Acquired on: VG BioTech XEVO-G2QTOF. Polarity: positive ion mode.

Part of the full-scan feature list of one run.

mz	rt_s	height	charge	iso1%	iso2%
709.176	168	6.5e2	-	-	-
130.966	168	5.7e2	-	-	-
164.070	169	6.9e2	-	-	-
121.064	169	7.9e2	-	-	-
136.084	169	1.7e3	-	-	-
181.086	169	9.5e2	-	-	-
443.225	169	6.6e2	-	-	-
182.081	169	5.9e2	-	-	-
213.074	170	6.5e2	-	-	-
707.184	170	1.0e3	-	-	-
302.125	170	8.4e2	-	-	-
137.059	170	8.8e2	-	-	-
355.092	170	6.3e2	-	-	-
710.202	170	8.8e2	-	-	-
517.136	171	1.1e3	-	-	-
705.152	171	5.5e2	-	-	-
447.116	171	9.8e2	1	31	-
692.167	171	6.2e2	1	57	-
341.085	171	1.2e3	-	-	-
515.119	171	1.2e3	-	-	-
707.180	171	9.6e2	-	-	-
705.174	171	7.0e2	-	-	-
775.235	172	6.7e2	-	-	-
693.203	172	7.4e2	-	-	-
627.140	173	6.0e2	-	-	-
692.210	173	5.6e2	-	-	-
266.156	173	1.1e3	-	-	-
707.186	173	8.1e2	-	-	-
242.139	173	1.9e3	-	-	-
515.126	173	7.1e2	-	-	-
177.054	173	6.7e2	-	-	-
447.115	174	9.4e2	-	-	-
517.135	174	6.1e2	1	26	-
209.080	174	5.5e2	-	-	-
692.192	174	1.5e3	-	-	-
515.117	174	1.1e3	-	-	-
710.203	174	8.3e2	-	-	-
776.235	175	8.5e2	-	-	-
710.218	175	5.8e2	-	-	-
786.337	175	7.2e2	-	-	-
611.171	175	9.0e2	-	-	-
466.144	175	1.4e3	-	-	-
466.104	175	9.7e2	-	-	-
492.227	175	6.5e2	1	41	-
691.178	176	1.4e3	-	-	-
514.192	176	9.5e2	-	-	-
629.161	176	5.5e2	-	-	-
515.122	177	7.1e2	-	-	-
301.032	177	5.4e2	-	-	-
319.153	177	5.9e2	-	-	-
235.143	178	1.7e3	-	-	-
776.218	178	8.7e2	-	-	-
223.133	178	7.3e2	-	-	-
691.189	178	1.7e3	-	-	-
181.086	178	1.1e3	-	-	-
515.114	178	6.5e2	-	-	-
205.122	178	1.1e3	-	-	-
165.090	179	9.3e2	-	-	-
709.185	180	9.2e2	-	-	-
223.128	180	6.3e2	-	-	-
323.125	180	6.2e2	-	-	-
709.198	180	1.0e3	-	-	-
517.132	180	7.4e2	-	-	-
139.039	180	5.7e2	-	-	-
387.201	180	9.3e2	1	27	-
775.218	180	6.6e2	-	-	-
493.223	180	1.2e3	-	-	-
225.149	180	1.2e3	1	19	-
346.128	181	6.8e2	-	-	-
494.216	181	5.5e2	-	-	-
209.154	181	1.5e3	-	-	-
387.206	181	7.3e2	-	-	-
773.226	182	1.5e3	-	-	-
151.075	182	1.0e3	1	15	-
130.159	182	7.8e2	-	-	-
197.080	182	9.1e2	-	-	-
156.101	182	6.1e2	-	-	-
318.155	182	1.5e3	-	-	-
225.147	183	5.4e2	-	-	-
443.228	183	9.6e2	1	17	-
165.054	183	1.7e3	-	-	-
691.190	183	7.2e2	-	-	-
596.173	183	7.1e2	-	-	-
461.236	183	6.6e2	-	-	-
148.047	183	1.7e3	-	-	-
691.179	183	8.4e2	-	-	-
377.066	183	6.9e2	-	-	-
301.038	183	9.5e2	1	10	-
176.152	184	7.3e2	-	-	-
357.104	184	7.2e2	-	-	-
191.143	184	1.7e3	1	16	-
400.164	184	9.5e2	-	-	-
119.085	184	6.6e2	-	-	-
301.036	184	6.9e2	-	-	-
182.089	184	6.5e2	-	-	-
173.132	184	1.3e3	1	18	-
353.195	184	1.3e3	-	-	-
400.161	185	1.2e3	-	-	-
560.117	185	7.7e2	-	-	-
191.054	185	6.7e2	-	-	-
357.112	185	9.7e2	1	13	-
498.199	185	1.0e3	-	-	-
332.206	185	6.5e2	-	-	-
133.100	185	5.8e2	-	-	-
560.108	185	7.4e2	1	25	-
543.135	185	5.8e2	2	80	-
337.086	186	6.0e2	-	-	-
181.049	186	1.0e3	-	-	-
165.044	186	9.0e2	-	-	-
145.029	186	7.2e2	-	-	-
207.137	186	5.5e2	-	-	-
357.111	187	6.0e2	-	-	-
354.091	187	8.9e2	-	-	-
165.054	187	8.3e2	-	-	-
219.150	187	1.1e3	-	-	-
461.229	187	9.1e2	-	-	-
474.259	187	9.6e2	-	-	-
225.150	187	7.9e2	-	-	-
426.234	188	1.2e3	-	-	-
419.135	188	8.8e2	1	23	-
586.252	188	8.0e2	-	-	-
398.203	189	7.3e2	-	-	-
595.167	189	1.9e3	1	22	-
402.181	189	7.4e2	-	-	-
402.186	190	5.8e2	1	33	-
209.156	190	5.7e2	-	-	-
356.106	190	5.7e2	-	-	-
353.087	190	9.1e2	-	-	-
209.153	191	1.2e3	1	13	-
636.256	191	6.1e2	1	45	-
595.156	191	5.6e2	-	-	-
227.165	191	1.4e3	-	-	-
636.245	191	6.6e2	-	-	-
463.206	192	5.4e2	-	-	-
495.218	192	1.4e3	2	59	-
443.229	192	1.0e3	-	-	-
362.123	192	8.9e2	-	-	-
636.256	192	5.6e2	-	-	-
145.028	192	1.7e3	-	-	-
414.177	193	9.6e2	-	-	-
789.233	193	7.6e2	-	-	-
370.124	193	1.6e3	-	-	-
463.211	193	5.9e2	-	-	-
179.060	193	1.0e3	-	-	-
440.148	193	8.6e2	-	-	-
422.138	193	6.0e2	-	-	-
222.076	193	1.0e3	-	-	-
179.055	193	7.4e2	-	-	-
176.068	193	5.4e2	-	-	-
171.138	193	5.4e2	-	-	-
368.112	193	9.7e2	-	-	-
443.224	194	8.7e2	-	-	-
207.136	194	5.4e2	-	-	-
758.211	194	7.8e2	-	-	-
207.140	194	6.2e2	-	-	-
158.965	194	6.1e2	-	-	-
355.107	194	5.7e2	-	-	-
606.256	195	8.3e2	-	-	-
625.277	195	1.4e3	-	-	-
309.096	195	7.1e2	-	-	-
425.142	195	8.3e2	-	-	-
606.280	195	1.2e3	-	-	-
1027.439	195	9.8e2	1	45	-
421.188	195	1.8e3	-	-	-
625.303	195	1.0e3	-	-	-
309.099	195	6.4e2	-	-	-
422.199	195	5.5e2	-	-	-
1026.440	195	1.8e3	-	-	-
456.077	195	1.5e3	-	-	-
443.115	195	1.0e3	-	-	-
205.088	195	6.2e2	-	-	-
296.108	195	5.8e2	-	-	-
1027.461	196	7.3e2	-	-	-
422.138	196	7.0e2	-	-	-
229.069	196	5.9e2	-	-	-
97.028	196	1.6e3	-	-	-
247.084	196	7.6e2	-	-	-
264.128	196	5.4e2	-	-	-
145.049	196	1.3e3	-	-	-
425.132	196	7.1e2	-	-	-
163.063	196	7.1e2	-	-	-
427.142	196	1.5e3	-	-	-
163.057	196	1.1e3	-	-	-
535.204	196	8.6e2	-	-	-
174.077	196	7.2e2	-	-	-
631.703	196	6.6e2	2	80	-
805.295	196	5.5e2	-	-	-
115.039	196	7.8e2	-	-	-
133.049	196	1.2e3	-	-	-
457.079	196	9.8e2	-	-	-
589.194	196	8.4e2	-	-	-
697.249	196	7.5e2	-	-	-
205.082	196	5.8e2	-	-	-
631.188	196	6.9e2	-	-	-
223.061	196	6.6e2	-	-	-
422.126	196	5.8e2	-	-	-
229.074	197	8.8e2	-	-	-
446.203	197	5.7e2	-	-	-
421.189	197	1.8e3	-	-	-
127.038	197	1.3e3	-	-	-
